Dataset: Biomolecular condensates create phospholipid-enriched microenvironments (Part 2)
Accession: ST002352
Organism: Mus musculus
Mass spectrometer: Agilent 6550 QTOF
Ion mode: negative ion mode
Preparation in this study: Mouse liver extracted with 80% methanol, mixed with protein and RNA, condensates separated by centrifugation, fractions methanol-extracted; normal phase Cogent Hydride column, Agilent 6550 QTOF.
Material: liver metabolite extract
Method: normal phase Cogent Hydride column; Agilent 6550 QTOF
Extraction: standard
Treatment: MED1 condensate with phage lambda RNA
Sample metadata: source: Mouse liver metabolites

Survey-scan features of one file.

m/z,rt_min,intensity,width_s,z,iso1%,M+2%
338.022,26.28,6.5e3,8,-,-,-
321.009,26.28,6.1e3,8,-,-,-
296.009,26.29,3.1e4,24,-,-,-
297.006,26.29,2.9e4,24,-,-,-
309.028,26.29,2.1e4,20,-,-,-
303.056,26.29,9.0e3,7,-,-,-
278.996,26.29,6.9e3,12,-,-,-
190.039,26.29,5.4e3,4,-,-,-
171.075,26.29,5.2e3,10,-,-,-
148.028,26.31,4.4e4,11,-,-,-
304.053,26.31,2.9e4,8,-,-,-
351.023,26.31,2.0e4,9,-,-,-
238.037,26.31,1.6e4,10,-,-,-
151.021,26.31,1.6e4,15,-,-,-
621.130,26.31,1.5e4,7,-,-,-
162.044,26.31,1.5e4,13,-,-,-
643.112,26.31,1.4e4,6,-,-,-
239.033,26.31,1.3e4,10,-,-,-
251.006,26.31,1.2e4,18,-,-,-
150.024,26.31,1.1e4,13,-,-,-
129.021,26.31,1.1e4,11,-,-,-
373.004,26.31,8.3e3,7,-,-,-
288.034,26.31,8.0e3,7,-,-,-
665.093,26.31,7.5e3,4,-,-,-
287.037,26.31,6.8e3,7,-,-,-
350.052,26.31,6.5e3,5,-,-,-
352.037,26.31,6.2e3,7,-,-,-
337.018,26.31,6.1e3,6,-,-,-
349.057,26.31,5.6e3,4,-,-,-
332.040,26.31,5.2e3,4,-,-,-
161.047,26.31,4.9e3,4,-,-,-
131.014,26.33,4.4e4,12,-,-,-
310.025,26.33,4.1e4,19,-,-,-
267.015,26.33,3.9e4,20,-,-,-
130.017,26.33,3.6e4,11,-,-,-
311.022,26.33,3.5e4,19,-,-,-
232.048,26.33,2.6e4,11,-,-,-
223.008,26.33,2.5e4,30,-,-,-
163.041,26.33,2.1e4,11,-,-,-
222.011,26.33,1.8e4,26,-,-,-
177.015,26.33,1.5e4,4,-,-,-
259.049,26.33,1.4e4,8,-,-,-
147.031,26.33,1.0e4,11,-,-,-
276.055,26.33,9.7e3,8,-,-,-
215.042,26.33,9.4e3,9,-,-,-
277.051,26.33,9.2e3,8,-,-,-
133.010,26.33,8.6e3,13,-,-,-
308.039,26.33,8.1e3,9,-,-,-
275.058,26.33,7.6e3,6,-,-,-
681.067,26.33,7.5e3,4,-,-,-
118.037,26.33,7.0e3,11,-,-,-
172.030,26.33,6.9e3,8,-,-,-
207.046,26.33,6.9e3,6,-,-,-
189.036,26.33,6.4e3,8,-,-,-
206.050,26.33,6.1e3,7,-,-,-
188.039,26.33,6.0e3,5,-,-,-
132.014,26.33,5.6e3,8,-,-,-
202.998,26.33,5.3e3,4,-,-,-
266.018,26.34,4.0e4,16,-,-,-
193.031,26.34,3.6e4,10,-,-,-
194.031,26.34,3.2e4,8,-,-,-
195.027,26.34,2.9e4,8,-,-,-
233.045,26.34,2.8e4,11,1,26,41
192.034,26.34,2.6e4,9,-,-,-
42.002,26.34,2.4e4,39,-,-,-
173.027,26.34,2.4e4,9,-,-,-
237.039,26.34,2.0e4,8,-,-,-
236.042,26.34,1.8e4,7,-,-,-
191.036,26.34,1.3e4,10,-,-,-
176.021,26.34,1.2e4,11,-,-,-
659.086,26.34,1.0e4,4,-,-,-
231.051,26.34,9.8e3,13,-,-,-
440.990,26.39,5.3e3,11,-,-,-
646.875,26.41,3.9e4,4,-,-,-
548.898,26.41,3.7e4,4,-,-,-
354.944,26.41,1.9e4,4,-,-,-
452.921,26.41,1.8e4,4,-,-,-
436.979,26.41,1.8e4,7,-,-,-
61.017,26.41,1.7e4,62,-,-,-
142.976,26.41,1.3e4,5,-,-,-
796.859,26.41,1.1e4,5,-,-,-
238.995,26.41,1.0e4,12,-,-,-
438.980,26.41,9.0e3,7,-,-,-
336.973,26.41,8.0e3,7,-,-,-
434.948,26.41,7.8e3,8,-,-,-
602.903,26.41,5.8e3,7,-,-,-
404.952,26.43,3.1e4,15,-,-,-
600.905,26.43,1.6e4,6,-,-,-
698.882,26.43,1.2e4,6,-,-,-
406.951,26.43,6.7e3,11,-,-,-
504.927,26.43,5.5e3,8,-,-,-
502.928,26.44,1.8e4,11,-,-,-
172.958,26.44,5.0e3,6,-,-,-
118.036,26.46,6.6e3,8,-,-,-
117.056,26.46,6.0e3,8,-,-,-
143.108,26.46,4.5e3,6,-,-,-
103.024,26.48,2.0e4,115,-,-,-
164.042,26.48,1.9e4,88,-,-,-
164.986,26.48,1.1e4,38,-,-,-
163.989,26.48,6.9e3,9,-,-,-
772.953,26.49,1.1e4,8,-,-,-
774.952,26.49,6.2e3,4,-,-,-
832.891,26.49,4.1e3,4,-,-,-
162.043,26.51,1.8e4,97,-,-,-
734.997,26.51,1.7e4,10,1,26,36
368.000,26.51,8.6e3,19,-,-,-
178.005,26.51,6.9e3,10,-,-,-
810.910,26.51,4.3e3,4,-,-,-
203.035,26.51,4.2e3,4,-,-,-
368.997,26.52,1.0e4,21,-,-,-
202.999,26.52,9.9e3,21,-,-,-
388.980,26.52,9.2e3,14,-,-,-
201.024,26.52,7.1e3,6,-,-,-
328.054,26.52,6.0e3,7,-,-,-
115.040,26.52,5.9e3,7,-,-,-
486.956,26.52,5.9e3,6,-,-,-
72.993,26.52,5.0e3,5,-,-,-
205.052,26.52,4.5e3,5,-,-,-
697.042,26.54,2.3e4,16,1,30,28
44.998,26.54,1.3e4,37,-,-,-
215.042,26.54,1.2e4,70,-,-,-
343.056,26.54,1.0e4,17,-,-,-
189.035,26.54,7.2e3,7,-,-,-
161.047,26.54,5.9e3,7,-,-,-
107.016,26.54,5.8e3,8,-,-,-
321.058,26.54,5.7e3,8,-,-,-
280.048,26.57,1.5e4,97,-,-,-
286.042,26.57,7.3e3,10,-,-,-
159.067,26.57,6.6e3,8,-,-,-
234.043,26.59,1.7e4,9,-,-,-
279.049,26.59,1.4e4,68,-,-,-
278.050,26.59,8.8e3,9,-,-,-
719.023,26.59,8.1e3,11,-,-,-
337.016,26.59,6.7e3,11,-,-,-
681.067,26.61,1.5e4,28,-,-,-
989.131,26.61,1.3e4,25,-,-,-
659.085,26.62,4.5e4,37,1,28,21
147.031,26.62,1.5e4,89,-,-,-
225.003,26.62,7.1e3,17,-,-,-
313.017,26.64,6.6e3,13,-,-,-
351.022,26.66,2.4e4,57,-,-,-
281.045,26.66,1.4e4,76,-,-,-
357.036,26.66,7.6e3,12,-,-,-
235.022,26.67,1.5e4,13,-,-,-
153.010,26.67,9.9e3,10,-,-,-
190.038,26.69,9.1e3,27,-,-,-
269.010,26.69,6.9e3,17,-,-,-
259.002,26.71,8.5e3,18,-,-,-
951.174,26.72,2.9e4,115,-,-,-
358.038,26.72,7.8e3,17,-,-,-
376.986,26.72,7.2e3,23,-,-,-
343.055,26.72,6.8e3,7,-,-,-
201.023,26.74,7.7e3,23,-,-,-
153.015,26.76,1.2e4,17,-,-,-
189.021,26.76,1.0e4,21,-,-,-
34.968,26.76,8.3e3,23,-,-,-
278.996,26.76,7.1e3,19,-,-,-
289.032,26.77,1.6e4,103,-,-,-
973.157,26.77,1.6e4,52,-,-,-
351.047,26.79,1.8e4,100,-,-,-
953.177,26.81,7.8e3,18,-,-,-
278.046,26.82,8.8e3,18,-,-,-
222.018,26.84,1.1e4,31,-,-,-
210.989,26.84,1.1e4,37,-,-,-
172.030,26.91,1.2e4,53,-,-,-
952.179,26.91,1.1e4,40,-,-,-
322.006,26.91,1.1e4,34,-,-,-
365.017,26.91,8.9e3,26,-,-,-
153.013,26.92,1.2e4,23,-,-,-
290.033,26.92,1.0e4,38,-,-,-
253.999,26.92,9.7e3,39,-,-,-
230.989,26.92,8.5e3,37,-,-,-
212.981,26.95,1.2e4,51,-,-,-
980.016,26.97,1.6e4,136,-,-,-
333.038,26.97,1.2e4,51,-,-,-
139.998,26.97,1.1e4,47,-,-,-
254.995,26.99,1.3e4,58,-,-,-
176.999,26.99,1.2e4,6,-,-,-
355.028,27.00,1.5e4,104,-,-,-
142.994,27.00,1.3e4,73,-,-,-
644.114,27.00,8.9e3,24,-,-,-
287.037,27.02,1.7e4,95,-,-,-
87.008,27.04,1.1e4,52,-,-,-
192.992,27.05,1.1e4,54,-,-,-
180.991,27.05,1.1e4,51,-,-,-
332.042,27.09,1.9e4,124,-,-,-
189.035,27.10,9.5e3,8,-,-,-
278.049,27.10,9.0e3,9,-,-,-
335.043,27.12,8.8e3,12,-,-,-
196.027,27.17,1.0e4,48,-,-,-
222.018,27.19,1.1e4,10,-,-,-
298.006,27.19,1.0e4,44,-,-,-
323.003,27.24,1.1e4,47,-,-,-
308.999,27.24,1.0e4,56,-,-,-
235.041,27.27,2.6e4,74,-,-,-
290.035,27.27,1.1e4,6,-,-,-
936.205,27.29,1.9e4,114,-,-,-
275.058,27.32,1.6e4,98,-,-,-
294.984,27.34,1.2e4,67,-,-,-
348.059,27.35,1.5e4,66,-,-,-
